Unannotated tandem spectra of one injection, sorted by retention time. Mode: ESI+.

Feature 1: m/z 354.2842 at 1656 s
m/z=103.0450 intensity=100
m/z=175.0835 intensity=61
m/z=295.2173 intensity=10
m/z=326.3740 intensity=19
m/z=336.2932 intensity=30
m/z=337.2164 intensity=40

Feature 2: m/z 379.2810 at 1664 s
m/z=123.1531 intensity=6
m/z=281.3336 intensity=6
m/z=319.2874 intensity=21
m/z=321.1907 intensity=5
m/z=323.3405 intensity=10
m/z=333.4085 intensity=10
m/z=343.2713 intensity=12
m/z=361.2828 intensity=100
m/z=362.2117 intensity=18
m/z=362.9915 intensity=5

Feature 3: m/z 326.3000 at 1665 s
m/z=266.0457 intensity=9
m/z=267.3047 intensity=4
m/z=284.2947 intensity=13
m/z=308.3402 intensity=100
m/z=309.2129 intensity=9

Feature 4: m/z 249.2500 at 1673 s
m/z=118.0638 intensity=31
m/z=132.0941 intensity=100
m/z=207.2034 intensity=4
m/z=231.1367 intensity=13

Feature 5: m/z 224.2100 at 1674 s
m/z=110.0846 intensity=44
m/z=124.0854 intensity=100
m/z=125.1096 intensity=13
m/z=138.0672 intensity=61
m/z=152.1140 intensity=67
m/z=164.2018 intensity=14
m/z=167.0979 intensity=28
m/z=182.1393 intensity=13
m/z=206.1209 intensity=13
m/z=207.2054 intensity=16

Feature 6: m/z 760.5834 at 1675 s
m/z=184.0223 intensity=100
m/z=281.1093 intensity=14
m/z=283.1823 intensity=6
m/z=431.1285 intensity=11
m/z=503.2254 intensity=6
m/z=504.2227 intensity=6
m/z=505.3242 intensity=10
m/z=547.5092 intensity=5
m/z=742.6802 intensity=19
m/z=743.6338 intensity=15

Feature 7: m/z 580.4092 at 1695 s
m/z=496.4421 intensity=100
m/z=497.4409 intensity=6
m/z=524.4601 intensity=10
m/z=562.4219 intensity=11

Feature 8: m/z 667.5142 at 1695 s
m/z=103.0750 intensity=10
m/z=105.8782 intensity=5
m/z=106.9089 intensity=6
m/z=239.1439 intensity=5
m/z=309.2782 intensity=78
m/z=310.2816 intensity=100
m/z=311.2963 intensity=7
m/z=477.2644 intensity=6
m/z=496.3519 intensity=59
m/z=580.4094 intensity=49

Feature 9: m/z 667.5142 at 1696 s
m/z=309.2645 intensity=16
m/z=310.3831 intensity=18
m/z=552.6833 intensity=5
m/z=580.4657 intensity=100
m/z=607.4911 intensity=5
m/z=609.3615 intensity=5
m/z=649.5703 intensity=10
m/z=650.4863 intensity=6

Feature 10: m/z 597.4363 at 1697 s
m/z=477.3569 intensity=12
m/z=481.4089 intensity=11
m/z=512.3922 intensity=28
m/z=537.4261 intensity=20
m/z=539.6119 intensity=15
m/z=551.4312 intensity=11
m/z=579.3870 intensity=67
m/z=580.4680 intensity=100
m/z=581.3334 intensity=12
m/z=588.6755 intensity=11

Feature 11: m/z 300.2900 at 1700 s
m/z=72.1064 intensity=12
m/z=212.1080 intensity=6
m/z=216.1678 intensity=5
m/z=240.2089 intensity=25
m/z=241.2575 intensity=10
m/z=244.1070 intensity=6
m/z=259.0980 intensity=6
m/z=265.1766 intensity=10
m/z=282.2812 intensity=100
m/z=283.2109 intensity=64

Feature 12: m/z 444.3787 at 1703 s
m/z=257.2208 intensity=57
m/z=273.2742 intensity=32
m/z=311.2919 intensity=100
m/z=314.2450 intensity=34
m/z=381.0907 intensity=25
m/z=387.4223 intensity=39
m/z=402.2743 intensity=24
m/z=405.4327 intensity=32
m/z=426.2812 intensity=37
m/z=427.3260 intensity=56

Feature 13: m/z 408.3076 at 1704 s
m/z=220.1594 intensity=18
m/z=221.1767 intensity=98
m/z=222.1357 intensity=20
m/z=249.1715 intensity=34
m/z=250.1774 intensity=100
m/z=266.1798 intensity=72
m/z=334.3264 intensity=8
m/z=362.3307 intensity=70
m/z=391.3363 intensity=10
m/z=406.3801 intensity=16

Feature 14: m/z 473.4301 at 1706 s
m/z=173.1641 intensity=12
m/z=244.2208 intensity=12
m/z=285.0941 intensity=10
m/z=413.2568 intensity=29
m/z=417.3490 intensity=24
m/z=437.3333 intensity=13
m/z=438.3766 intensity=12
m/z=455.2932 intensity=100
m/z=456.2885 intensity=26
m/z=457.2383 intensity=10

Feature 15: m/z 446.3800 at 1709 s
m/z=244.0922 intensity=9
m/z=347.6915 intensity=8
m/z=361.1827 intensity=15
m/z=390.3672 intensity=8
m/z=402.3827 intensity=7
m/z=411.3112 intensity=18
m/z=428.4564 intensity=46
m/z=429.3938 intensity=58
m/z=430.1168 intensity=100
m/z=446.3825 intensity=8

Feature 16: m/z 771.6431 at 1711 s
m/z=614.9269 intensity=61
m/z=673.6692 intensity=37
m/z=690.5343 intensity=36
m/z=709.7865 intensity=32
m/z=711.7898 intensity=35
m/z=713.5789 intensity=79
m/z=735.7876 intensity=43
m/z=753.2798 intensity=100
m/z=754.1135 intensity=44
m/z=754.8612 intensity=70

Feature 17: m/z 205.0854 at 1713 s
m/z=109.0483 intensity=13
m/z=135.1188 intensity=100
m/z=145.1384 intensity=16
m/z=148.1189 intensity=10
m/z=149.1447 intensity=80
m/z=159.1707 intensity=8
m/z=163.1133 intensity=19
m/z=164.0145 intensity=19
m/z=177.1426 intensity=24
m/z=187.1288 intensity=31

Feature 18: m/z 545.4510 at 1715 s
m/z=142.0480 intensity=15
m/z=160.1098 intensity=22
m/z=447.2918 intensity=15
m/z=460.1219 intensity=22
m/z=483.4279 intensity=11
m/z=485.1851 intensity=19
m/z=487.3919 intensity=26
m/z=489.3618 intensity=17
m/z=527.3891 intensity=100
m/z=528.5042 intensity=82

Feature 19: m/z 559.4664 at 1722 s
m/z=429.4079 intensity=10
m/z=474.1375 intensity=11
m/z=483.4692 intensity=13
m/z=499.3142 intensity=27
m/z=501.3412 intensity=35
m/z=502.4737 intensity=10
m/z=515.5743 intensity=23
m/z=523.4057 intensity=11
m/z=541.4995 intensity=100
m/z=542.4756 intensity=87

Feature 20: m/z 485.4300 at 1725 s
m/z=100.0836 intensity=12
m/z=298.1439 intensity=14
m/z=327.2022 intensity=16
m/z=399.9588 intensity=12
m/z=401.2147 intensity=16
m/z=424.8227 intensity=17
m/z=425.4435 intensity=20
m/z=427.3787 intensity=34
m/z=467.3990 intensity=100
m/z=468.3790 intensity=38

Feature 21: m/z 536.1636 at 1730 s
m/z=149.0446 intensity=48
m/z=167.0551 intensity=20
m/z=221.0839 intensity=10
m/z=223.0630 intensity=9
m/z=281.0506 intensity=53
m/z=299.0611 intensity=100
m/z=341.0172 intensity=7
m/z=344.9759 intensity=21
m/z=359.0276 intensity=17
m/z=415.0358 intensity=44

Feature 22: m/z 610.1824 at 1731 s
m/z=149.0447 intensity=45
m/z=167.0552 intensity=19
m/z=221.0843 intensity=51
m/z=239.0947 intensity=36
m/z=281.0506 intensity=25
m/z=285.0091 intensity=100
m/z=299.0611 intensity=47
m/z=355.0695 intensity=98
m/z=400.9841 intensity=20
m/z=418.9945 intensity=21

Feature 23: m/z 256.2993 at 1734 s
m/z=124.1017 intensity=11
m/z=171.1447 intensity=12
m/z=196.1573 intensity=57
m/z=197.0603 intensity=21
m/z=210.1916 intensity=18
m/z=214.2198 intensity=31
m/z=220.1861 intensity=19
m/z=221.2576 intensity=16
m/z=238.1843 intensity=100
m/z=239.1316 intensity=95

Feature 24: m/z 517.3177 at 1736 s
m/z=397.3466 intensity=18
m/z=404.3315 intensity=14
m/z=432.0759 intensity=16
m/z=457.2986 intensity=42
m/z=458.0375 intensity=13
m/z=459.4013 intensity=12
m/z=461.3757 intensity=14
m/z=482.4679 intensity=14
m/z=499.5273 intensity=100
m/z=500.5346 intensity=30

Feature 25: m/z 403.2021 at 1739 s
m/z=291.1635 intensity=4
m/z=329.2354 intensity=12
m/z=347.1592 intensity=100
m/z=385.3162 intensity=19

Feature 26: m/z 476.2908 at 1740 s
m/z=391.0150 intensity=4
m/z=416.1303 intensity=7
m/z=418.2274 intensity=6
m/z=419.2116 intensity=5
m/z=441.1596 intensity=14
m/z=458.5176 intensity=25
m/z=459.3668 intensity=100

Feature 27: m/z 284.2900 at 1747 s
m/z=166.1413 intensity=7
m/z=183.2325 intensity=8
m/z=186.2398 intensity=8
m/z=210.1723 intensity=7
m/z=224.0882 intensity=22
m/z=240.2040 intensity=11
m/z=242.2208 intensity=11
m/z=248.1585 intensity=17
m/z=266.2466 intensity=100
m/z=267.2387 intensity=49

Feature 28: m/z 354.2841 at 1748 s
m/z=103.0868 intensity=100
m/z=175.0763 intensity=63
m/z=336.3158 intensity=27
m/z=337.2780 intensity=42

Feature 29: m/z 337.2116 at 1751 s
m/z=123.1569 intensity=6
m/z=193.2201 intensity=6
m/z=253.2709 intensity=5
m/z=277.2298 intensity=8
m/z=279.0432 intensity=5
m/z=281.0909 intensity=5
m/z=291.3170 intensity=6
m/z=301.3756 intensity=26
m/z=319.3129 intensity=100
m/z=320.2155 intensity=11

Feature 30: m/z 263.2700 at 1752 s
m/z=132.0831 intensity=100
m/z=245.2251 intensity=15

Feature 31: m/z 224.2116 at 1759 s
m/z=110.0533 intensity=48
m/z=113.1119 intensity=12
m/z=124.1036 intensity=100
m/z=125.1678 intensity=13
m/z=138.0627 intensity=62
m/z=152.1106 intensity=86
m/z=152.9476 intensity=15
m/z=181.1986 intensity=15
m/z=206.1765 intensity=14
m/z=207.1957 intensity=15

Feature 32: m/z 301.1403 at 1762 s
m/z=159.1638 intensity=16
m/z=185.1564 intensity=15
m/z=217.2632 intensity=21
m/z=238.2487 intensity=14
m/z=239.7361 intensity=22
m/z=241.1886 intensity=29
m/z=244.2518 intensity=18
m/z=259.3116 intensity=19
m/z=283.2386 intensity=100
m/z=284.2604 intensity=38

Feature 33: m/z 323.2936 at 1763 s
m/z=95.0853 intensity=43
m/z=109.1009 intensity=76
m/z=113.0594 intensity=93
m/z=123.0802 intensity=36
m/z=123.1165 intensity=74
m/z=137.0957 intensity=39
m/z=137.1321 intensity=66
m/z=151.1477 intensity=47
m/z=305.2828 intensity=39
m/z=323.2920 intensity=100

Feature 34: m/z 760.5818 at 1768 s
m/z=184.0320 intensity=100
m/z=281.0092 intensity=10
m/z=283.0484 intensity=7
m/z=503.2564 intensity=5
m/z=505.1821 intensity=13
m/z=619.6409 intensity=5
m/z=742.8333 intensity=14
m/z=743.7650 intensity=6

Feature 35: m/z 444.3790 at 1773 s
m/z=325.3142 intensity=16
m/z=359.1541 intensity=17
m/z=384.4030 intensity=22
m/z=385.4297 intensity=23
m/z=388.1590 intensity=12
m/z=409.3210 intensity=12
m/z=426.3951 intensity=85
m/z=427.3074 intensity=100
m/z=429.2648 intensity=12
m/z=435.9881 intensity=11

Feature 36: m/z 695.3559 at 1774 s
m/z=537.3862 intensity=24
m/z=593.5706 intensity=34
m/z=594.5804 intensity=46
m/z=595.6262 intensity=31
m/z=597.6641 intensity=54
m/z=635.2769 intensity=26
m/z=637.6361 intensity=33
m/z=639.5444 intensity=60
m/z=677.3819 intensity=100
m/z=678.3801 intensity=39

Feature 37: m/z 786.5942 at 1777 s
m/z=183.9923 intensity=12
m/z=311.2919 intensity=57
m/z=601.6922 intensity=5
m/z=768.6028 intensity=10
m/z=769.6659 intensity=100

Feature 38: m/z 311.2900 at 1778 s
m/z=123.1403 intensity=9
m/z=143.1409 intensity=7
m/z=151.1848 intensity=11
m/z=165.1258 intensity=10
m/z=167.1228 intensity=17
m/z=233.2014 intensity=15
m/z=253.2812 intensity=9
m/z=275.2897 intensity=32
m/z=293.2584 intensity=100
m/z=294.1771 intensity=9

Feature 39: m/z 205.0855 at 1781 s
m/z=107.0971 intensity=10
m/z=146.9724 intensity=35
m/z=147.9013 intensity=12
m/z=149.1751 intensity=100
m/z=158.2002 intensity=8
m/z=159.1031 intensity=9
m/z=163.1813 intensity=52
m/z=164.0529 intensity=29
m/z=173.1510 intensity=7
m/z=177.1437 intensity=8

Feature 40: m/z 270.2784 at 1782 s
m/z=85.1224 intensity=11
m/z=170.1127 intensity=20
m/z=210.1533 intensity=29
m/z=214.2712 intensity=14
m/z=224.0465 intensity=15
m/z=228.2531 intensity=39
m/z=235.2633 intensity=15
m/z=242.3053 intensity=13
m/z=252.3033 intensity=100
m/z=253.2675 intensity=51

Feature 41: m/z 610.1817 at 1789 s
m/z=149.0446 intensity=15
m/z=221.0840 intensity=26
m/z=239.0946 intensity=15
m/z=281.0504 intensity=11
m/z=285.0089 intensity=28
m/z=299.0610 intensity=22
m/z=355.0693 intensity=100
m/z=400.9838 intensity=8
m/z=415.0355 intensity=10
m/z=418.9944 intensity=10

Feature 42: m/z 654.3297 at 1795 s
m/z=569.3377 intensity=8
m/z=594.2989 intensity=6
m/z=596.4805 intensity=4
m/z=636.4678 intensity=18
m/z=637.4752 intensity=100

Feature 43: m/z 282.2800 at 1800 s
m/z=180.1902 intensity=4
m/z=198.0517 intensity=8
m/z=207.1239 intensity=6
m/z=212.0800 intensity=5
m/z=222.0897 intensity=25
m/z=224.1747 intensity=5
m/z=238.2291 intensity=13
m/z=239.1784 intensity=5
m/z=240.2206 intensity=9
m/z=265.2412 intensity=100

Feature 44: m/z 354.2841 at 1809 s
m/z=103.0801 intensity=100
m/z=175.0718 intensity=68
m/z=282.2509 intensity=5
m/z=336.3438 intensity=45
m/z=337.3183 intensity=40

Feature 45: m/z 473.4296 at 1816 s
m/z=357.1315 intensity=10
m/z=387.9840 intensity=11
m/z=413.2318 intensity=23
m/z=415.3124 intensity=14
m/z=417.2679 intensity=13
m/z=437.1950 intensity=10
m/z=438.3461 intensity=12
m/z=445.4264 intensity=15
m/z=455.2939 intensity=100
m/z=456.3950 intensity=53

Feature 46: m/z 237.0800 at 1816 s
m/z=116.9679 intensity=51
m/z=134.9784 intensity=8
m/z=195.0358 intensity=100
m/z=237.0828 intensity=15

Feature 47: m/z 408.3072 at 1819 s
m/z=220.1648 intensity=24
m/z=221.1711 intensity=100
m/z=222.1527 intensity=24
m/z=249.1716 intensity=37
m/z=250.1613 intensity=73
m/z=266.1568 intensity=53
m/z=294.2888 intensity=22
m/z=362.4134 intensity=79
m/z=390.3552 intensity=39
m/z=391.3530 intensity=20

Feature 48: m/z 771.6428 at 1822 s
m/z=487.2867 intensity=38
m/z=673.6665 intensity=55
m/z=686.6290 intensity=48
m/z=687.2900 intensity=19
m/z=711.6737 intensity=24
m/z=727.5262 intensity=37
m/z=728.3685 intensity=20
m/z=735.7390 intensity=21
m/z=753.5297 intensity=100
m/z=754.5388 intensity=35

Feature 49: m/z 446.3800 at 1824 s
m/z=226.2662 intensity=13
m/z=317.3062 intensity=6
m/z=361.2794 intensity=5
m/z=386.0967 intensity=12
m/z=387.1409 intensity=6
m/z=410.3887 intensity=6
m/z=411.3200 intensity=6
m/z=428.3524 intensity=59
m/z=429.3748 intensity=46
m/z=430.1163 intensity=100

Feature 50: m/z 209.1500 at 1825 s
m/z=109.1379 intensity=4
m/z=147.1238 intensity=5
m/z=149.0404 intensity=20
m/z=153.1780 intensity=5
m/z=163.1176 intensity=13
m/z=167.1115 intensity=8
m/z=173.1311 intensity=50
m/z=181.1942 intensity=4
m/z=191.1019 intensity=100
m/z=192.0498 intensity=12

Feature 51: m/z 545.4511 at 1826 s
m/z=160.1110 intensity=31
m/z=403.3404 intensity=13
m/z=484.9559 intensity=13
m/z=487.3806 intensity=25
m/z=488.3097 intensity=19
m/z=501.4317 intensity=25
m/z=509.4601 intensity=13
m/z=510.5433 intensity=26
m/z=527.5006 intensity=100
m/z=528.4366 intensity=68

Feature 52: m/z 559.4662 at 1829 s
m/z=174.1429 intensity=15
m/z=439.2956 intensity=24
m/z=474.1984 intensity=25
m/z=475.3501 intensity=21
m/z=497.3385 intensity=22
m/z=499.2869 intensity=49
m/z=500.1020 intensity=20
m/z=501.2472 intensity=14
m/z=541.4846 intensity=100
m/z=542.4780 intensity=88

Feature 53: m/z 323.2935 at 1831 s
m/z=95.0854 intensity=69
m/z=97.1011 intensity=34
m/z=109.1010 intensity=100
m/z=113.0595 intensity=61
m/z=123.1165 intensity=89
m/z=137.1322 intensity=77
m/z=151.1478 intensity=68
m/z=155.1063 intensity=38
m/z=305.2828 intensity=53
m/z=323.2913 intensity=65

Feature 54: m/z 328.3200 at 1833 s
m/z=97.1010 intensity=6
m/z=156.1742 intensity=11
m/z=212.2366 intensity=8
m/z=282.3148 intensity=15
m/z=298.3095 intensity=8
m/z=300.3249 intensity=8
m/z=310.3097 intensity=92
m/z=311.2939 intensity=17
m/z=328.3230 intensity=100

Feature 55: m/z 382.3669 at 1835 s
m/z=354.4106 intensity=100
m/z=364.3118 intensity=14
m/z=365.3499 intensity=11

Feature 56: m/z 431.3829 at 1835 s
m/z=98.9841 intensity=100
m/z=123.1166 intensity=5
m/z=149.0437 intensity=5
m/z=210.9485 intensity=5
m/z=297.3347 intensity=6
m/z=311.2932 intensity=8
m/z=312.2971 intensity=47
m/z=357.3550 intensity=5
m/z=361.0246 intensity=11
m/z=413.0753 intensity=16

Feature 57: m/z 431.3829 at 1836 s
m/z=244.2364 intensity=24
m/z=319.0276 intensity=28
m/z=320.9886 intensity=55
m/z=343.0771 intensity=32
m/z=346.0570 intensity=11
m/z=371.3174 intensity=15
m/z=373.2720 intensity=12
m/z=413.3059 intensity=100
m/z=414.1960 intensity=22
m/z=431.3846 intensity=21

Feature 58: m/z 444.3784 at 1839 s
m/z=108.8571 intensity=17
m/z=109.1004 intensity=39
m/z=261.1904 intensity=17
m/z=264.2743 intensity=16
m/z=296.3308 intensity=24
m/z=300.3249 intensity=100
m/z=310.3105 intensity=16
m/z=311.2930 intensity=48
m/z=426.4286 intensity=52
m/z=427.3372 intensity=29

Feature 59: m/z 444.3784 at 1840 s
m/z=223.1999 intensity=14
m/z=224.2454 intensity=11
m/z=300.3723 intensity=41
m/z=325.3813 intensity=10
m/z=359.3165 intensity=10
m/z=384.2494 intensity=14
m/z=385.3232 intensity=14
m/z=388.3867 intensity=16
m/z=426.4329 intensity=100
m/z=427.4175 intensity=55

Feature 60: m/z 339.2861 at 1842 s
m/z=137.1764 intensity=10
m/z=251.0762 intensity=9
m/z=265.2637 intensity=9
m/z=279.2427 intensity=17
m/z=281.3243 intensity=11
m/z=283.3022 intensity=10
m/z=303.3238 intensity=35
m/z=311.3014 intensity=8
m/z=321.2638 intensity=100
m/z=322.2337 intensity=17

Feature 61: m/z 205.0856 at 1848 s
m/z=96.0942 intensity=7
m/z=107.1280 intensity=7
m/z=123.1453 intensity=17
m/z=144.9564 intensity=10
m/z=149.0705 intensity=100
m/z=159.0895 intensity=9
m/z=163.1254 intensity=23
m/z=164.1042 intensity=24
m/z=187.1099 intensity=21
m/z=188.2166 intensity=25

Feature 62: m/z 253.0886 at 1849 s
m/z=138.1395 intensity=73
m/z=139.1217 intensity=18
m/z=140.1472 intensity=24
m/z=153.1159 intensity=27
m/z=180.2043 intensity=85
m/z=181.1998 intensity=39
m/z=195.0670 intensity=50
m/z=196.2008 intensity=68
m/z=235.2199 intensity=100
m/z=236.2479 intensity=35

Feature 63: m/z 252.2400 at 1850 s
m/z=113.1178 intensity=5
m/z=138.1653 intensity=69
m/z=140.1470 intensity=20
m/z=153.1471 intensity=32
m/z=155.1819 intensity=10
m/z=180.1770 intensity=100
m/z=180.8301 intensity=8
m/z=195.2057 intensity=16

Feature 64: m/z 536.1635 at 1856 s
m/z=149.0446 intensity=48
m/z=167.0551 intensity=18
m/z=221.0840 intensity=10
m/z=223.0631 intensity=10
m/z=281.0505 intensity=51
m/z=299.0610 intensity=100
m/z=341.0170 intensity=8
m/z=344.9757 intensity=23
m/z=359.0276 intensity=15
m/z=415.0356 intensity=42

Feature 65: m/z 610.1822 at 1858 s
m/z=149.0445 intensity=16
m/z=221.0838 intensity=24
m/z=239.0944 intensity=16
m/z=281.0501 intensity=12
m/z=285.0089 intensity=29
m/z=299.0609 intensity=21
m/z=355.0692 intensity=100
m/z=400.9832 intensity=9
m/z=415.0354 intensity=8
m/z=418.9940 intensity=9

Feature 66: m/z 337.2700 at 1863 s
m/z=123.1519 intensity=9
m/z=183.1882 intensity=8
m/z=253.2324 intensity=11
m/z=263.3233 intensity=8
m/z=277.1434 intensity=16
m/z=281.2867 intensity=10
m/z=301.3277 intensity=35
m/z=307.3446 intensity=13
m/z=319.2575 intensity=100
m/z=320.2289 intensity=9

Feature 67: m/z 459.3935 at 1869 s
m/z=328.3915 intensity=31
m/z=339.3420 intensity=15
m/z=374.1348 intensity=16
m/z=399.1563 intensity=21
m/z=401.4241 intensity=22
m/z=403.2822 intensity=99
m/z=415.2610 intensity=23
m/z=441.3587 intensity=100
m/z=442.3572 intensity=83
m/z=450.6649 intensity=16

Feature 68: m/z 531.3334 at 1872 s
m/z=441.5043 intensity=5
m/z=446.0064 intensity=6
m/z=471.3738 intensity=12
m/z=475.3620 intensity=100
m/z=489.2306 intensity=4
m/z=495.3472 intensity=5
m/z=496.5815 intensity=7
m/z=513.3143 intensity=28
m/z=514.2802 intensity=17
m/z=522.1580 intensity=8

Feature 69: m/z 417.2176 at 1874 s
m/z=305.2188 intensity=6
m/z=319.2741 intensity=6
m/z=357.0490 intensity=4
m/z=361.2335 intensity=100
m/z=362.3076 intensity=5
m/z=363.3101 intensity=11
m/z=375.2735 intensity=8
m/z=399.3226 intensity=24

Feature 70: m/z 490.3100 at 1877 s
m/z=405.1745 intensity=13
m/z=427.4070 intensity=12
m/z=430.3101 intensity=14
m/z=432.3863 intensity=10
m/z=434.3944 intensity=9
m/z=454.2567 intensity=9
m/z=455.2511 intensity=13
m/z=472.2954 intensity=100
m/z=473.2968 intensity=54
m/z=481.5807 intensity=19

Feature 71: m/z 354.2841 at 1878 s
m/z=100.0707 intensity=4
m/z=103.0819 intensity=100
m/z=175.0949 intensity=63
m/z=336.3454 intensity=48
m/z=337.2714 intensity=44

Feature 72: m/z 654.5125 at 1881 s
m/z=311.2987 intensity=34
m/z=636.8793 intensity=12
m/z=637.5872 intensity=100

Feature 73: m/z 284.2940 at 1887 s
m/z=102.0895 intensity=10
m/z=166.1230 intensity=4
m/z=186.1497 intensity=3
m/z=200.1715 intensity=4
m/z=214.1899 intensity=4
m/z=224.2760 intensity=3
m/z=242.1802 intensity=4
m/z=266.3082 intensity=17
m/z=267.1500 intensity=8
m/z=284.2968 intensity=100

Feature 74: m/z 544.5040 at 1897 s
m/z=140.0242 intensity=7
m/z=405.3971 intensity=48
m/z=432.4231 intensity=100
m/z=484.2225 intensity=5
m/z=526.3578 intensity=15
m/z=527.3000 intensity=17

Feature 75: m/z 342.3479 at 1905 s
m/z=282.3424 intensity=14
m/z=283.2059 intensity=5
m/z=296.2813 intensity=6
m/z=300.3285 intensity=23
m/z=306.2925 intensity=9
m/z=312.3025 intensity=6
m/z=324.3172 intensity=100
m/z=325.3134 intensity=25

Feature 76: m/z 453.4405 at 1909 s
m/z=191.2017 intensity=18
m/z=233.1828 intensity=51
m/z=318.3100 intensity=25
m/z=369.1166 intensity=13
m/z=393.3437 intensity=29
m/z=395.4420 intensity=23
m/z=407.3452 intensity=16
m/z=417.4940 intensity=20
m/z=435.3272 intensity=100
m/z=436.3376 intensity=83

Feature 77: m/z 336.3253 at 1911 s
m/z=111.1390 intensity=11
m/z=178.1958 intensity=9
m/z=180.1749 intensity=13
m/z=194.2213 intensity=13
m/z=220.2681 intensity=10
m/z=234.2511 intensity=24
m/z=276.2016 intensity=13
m/z=301.3312 intensity=8
m/z=318.3642 intensity=100
m/z=319.2250 intensity=37

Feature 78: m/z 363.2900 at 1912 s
m/z=149.0733 intensity=15
m/z=247.1017 intensity=100
m/z=265.1986 intensity=24
m/z=303.1757 intensity=10
m/z=305.2829 intensity=13
m/z=306.3540 intensity=10
m/z=307.3036 intensity=32
m/z=317.3575 intensity=10
m/z=321.1528 intensity=12
m/z=345.2802 intensity=64

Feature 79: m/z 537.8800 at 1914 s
m/z=149.0445 intensity=33
m/z=281.0507 intensity=28
m/z=282.0508 intensity=21
m/z=299.0610 intensity=46
m/z=300.0616 intensity=35
m/z=301.0582 intensity=30
m/z=416.0360 intensity=23
m/z=417.0342 intensity=25
m/z=419.8511 intensity=41
m/z=478.8647 intensity=100

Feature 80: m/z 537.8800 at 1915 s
m/z=281.1354 intensity=19
m/z=282.1042 intensity=14
m/z=283.0496 intensity=12
m/z=477.4677 intensity=6
m/z=504.1786 intensity=29
m/z=505.1589 intensity=38
m/z=520.1068 intensity=86
m/z=521.2148 intensity=100

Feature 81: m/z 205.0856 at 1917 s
m/z=109.1074 intensity=4
m/z=121.0640 intensity=7
m/z=134.1602 intensity=12
m/z=135.0342 intensity=16
m/z=145.0475 intensity=11
m/z=147.0634 intensity=9
m/z=149.1891 intensity=100
m/z=163.1728 intensity=14
m/z=164.0500 intensity=20

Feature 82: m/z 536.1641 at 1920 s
m/z=149.0447 intensity=48
m/z=167.0553 intensity=20
m/z=221.0842 intensity=9
m/z=223.0634 intensity=9
m/z=239.0948 intensity=7
m/z=281.0507 intensity=55
m/z=299.0613 intensity=100
m/z=344.9762 intensity=20
m/z=359.0280 intensity=15
m/z=415.0359 intensity=44

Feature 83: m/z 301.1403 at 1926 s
m/z=205.0686 intensity=24
m/z=218.2742 intensity=29
m/z=240.2327 intensity=56
m/z=241.1329 intensity=30
m/z=245.1417 intensity=40
m/z=259.1945 intensity=71
m/z=266.1319 intensity=26
m/z=282.3462 intensity=28
m/z=283.2239 intensity=100
m/z=284.2316 intensity=45

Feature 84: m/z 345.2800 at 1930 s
m/z=173.0958 intensity=25
m/z=177.0906 intensity=5
m/z=201.1269 intensity=100
m/z=219.1374 intensity=7
m/z=345.2781 intensity=96

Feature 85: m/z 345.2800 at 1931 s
m/z=173.0738 intensity=7
m/z=201.1098 intensity=100
m/z=201.9666 intensity=4
m/z=219.1323 intensity=9
m/z=327.2534 intensity=20

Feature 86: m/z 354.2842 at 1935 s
m/z=103.0562 intensity=100
m/z=175.0745 intensity=62
m/z=336.3105 intensity=20
m/z=337.2299 intensity=37

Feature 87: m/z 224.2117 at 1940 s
m/z=110.1085 intensity=62
m/z=124.1105 intensity=100
m/z=125.1577 intensity=16
m/z=138.0815 intensity=82
m/z=141.1052 intensity=15
m/z=152.1454 intensity=97
m/z=164.1746 intensity=23
m/z=167.0820 intensity=27
m/z=181.1816 intensity=21
m/z=207.1152 intensity=32

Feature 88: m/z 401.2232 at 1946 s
m/z=345.1928 intensity=100
m/z=346.1827 intensity=6
m/z=383.2907 intensity=29

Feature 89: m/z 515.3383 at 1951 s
m/z=347.1410 intensity=5
m/z=403.2019 intensity=18
m/z=441.2542 intensity=30
m/z=459.2649 intensity=100
m/z=497.3138 intensity=4

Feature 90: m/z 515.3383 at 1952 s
m/z=441.3087 intensity=22
m/z=459.3097 intensity=100
m/z=497.3264 intensity=13
m/z=498.4789 intensity=4

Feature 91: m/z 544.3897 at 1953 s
m/z=405.3792 intensity=30
m/z=432.4306 intensity=40
m/z=457.2788 intensity=47
m/z=459.1767 intensity=28
m/z=485.0919 intensity=15
m/z=500.1420 intensity=16
m/z=509.4337 intensity=25
m/z=525.7513 intensity=20
m/z=526.4463 intensity=81
m/z=527.3036 intensity=100

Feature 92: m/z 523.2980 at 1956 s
m/z=117.0248 intensity=16
m/z=193.0629 intensity=11
m/z=221.0877 intensity=13
m/z=309.1476 intensity=8
m/z=325.1804 intensity=48
m/z=401.2089 intensity=100
m/z=505.2178 intensity=12

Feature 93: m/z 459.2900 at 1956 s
m/z=402.2261 intensity=31
m/z=403.2296 intensity=100

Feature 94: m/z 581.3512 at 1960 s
m/z=491.5311 intensity=39
m/z=519.4848 intensity=28
m/z=521.4194 intensity=47
m/z=523.4468 intensity=25
m/z=524.5655 intensity=21
m/z=537.2145 intensity=31
m/z=539.1190 intensity=21
m/z=562.7897 intensity=54
m/z=563.4918 intensity=100
m/z=564.4858 intensity=64

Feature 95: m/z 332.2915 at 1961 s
m/z=269.2384 intensity=15
m/z=271.2417 intensity=10
m/z=272.0482 intensity=38
m/z=290.3159 intensity=43
m/z=296.1967 intensity=23
m/z=297.1148 intensity=27
m/z=300.3002 intensity=10
m/z=314.2319 intensity=64
m/z=315.1671 intensity=100
m/z=315.7924 intensity=12

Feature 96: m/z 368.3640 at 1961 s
m/z=109.1012 intensity=4
m/z=132.1382 intensity=5
m/z=295.2990 intensity=14
m/z=323.3307 intensity=7
m/z=340.3568 intensity=100

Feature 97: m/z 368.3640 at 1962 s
m/z=132.1587 intensity=7
m/z=284.1855 intensity=5
m/z=323.2982 intensity=6
m/z=326.3242 intensity=6
m/z=340.3740 intensity=100
m/z=350.4036 intensity=36
m/z=351.3032 intensity=9

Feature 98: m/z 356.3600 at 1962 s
m/z=103.0752 intensity=19
m/z=104.0784 intensity=12
m/z=105.0790 intensity=6
m/z=128.9527 intensity=5
m/z=285.0079 intensity=5
m/z=286.0112 intensity=4
m/z=295.2990 intensity=19
m/z=310.3099 intensity=6
m/z=338.3408 intensity=100

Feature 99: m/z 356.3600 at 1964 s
m/z=295.3394 intensity=4
m/z=296.1439 intensity=5
m/z=310.3482 intensity=17
m/z=338.3526 intensity=100
m/z=339.2148 intensity=19

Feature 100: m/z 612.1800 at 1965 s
m/z=149.0446 intensity=21
m/z=221.0839 intensity=30
m/z=239.0945 intensity=21
m/z=285.0089 intensity=27
m/z=287.0063 intensity=21
m/z=299.0609 intensity=21
m/z=301.0577 intensity=16
m/z=355.0692 intensity=72
m/z=356.0691 intensity=42
m/z=357.0668 intensity=100

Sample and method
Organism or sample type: Homo sapiens
Acquired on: LTQ Orbitrap Velos
Run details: material: primary human airway epithelial cells; treatment: icMERS-CoV infection; extract: MPLEx chloroform/methanol, organic phase; method: lipidomics, positive mode, LTQ Orbitrap Velos, HSS T3 column; time: 0 h
Project: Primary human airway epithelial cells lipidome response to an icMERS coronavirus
